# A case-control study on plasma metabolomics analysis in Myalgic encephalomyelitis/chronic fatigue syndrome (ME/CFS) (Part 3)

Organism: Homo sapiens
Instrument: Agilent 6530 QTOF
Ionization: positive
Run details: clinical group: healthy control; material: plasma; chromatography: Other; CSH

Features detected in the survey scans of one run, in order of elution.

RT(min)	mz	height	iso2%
5.73	876.570	2.4e3	-
5.74	772.609	3.5e3	-
5.74	848.614	2.5e3	-
5.74	740.551	2.5e3	-
5.74	867.543	1.1e4	-
5.74	924.497	6.0e3	-
5.74	195.125	5.0e3	-
5.74	903.684	4.8e3	-
5.74	350.251	4.7e3	-
5.74	230.138	3.6e3	-
5.74	926.497	3.2e3	-
5.74	822.619	2.9e3	-
5.75	1504.155	6.1e3	57
5.75	1560.186	5.2e3	68
5.75	1100.861	4.7e3	-
5.75	151.095	3.1e3	-
5.75	544.922	2.6e3	-
5.75	872.649	2.6e3	-
5.75	777.606	2.5e3	-
5.75	1531.192	2.5e3	-
5.76	845.652	1.1e4	-
5.76	913.470	3.4e3	-
5.76	533.904	3.3e3	-
5.76	1413.312	2.9e3	-
5.76	1180.891	2.3e3	-
5.77	658.539	5.9e3	-
5.77	1288.411	5.8e3	-
5.77	480.393	3.2e3	-
5.77	1292.415	2.3e3	-
5.78	352.244	3.9e3	-
5.78	969.426	2.3e3	100
5.79	790.559	7.7e3	-
5.79	1290.403	4.7e3	-
5.79	200.078	3.3e3	-
5.79	1102.863	2.4e3	-
5.79	911.466	7.6e3	78
5.79	608.531	4.5e3	-
5.79	659.544	3.6e3	-
5.79	803.653	2.3e3	-
5.80	188.055	8.3e3	-
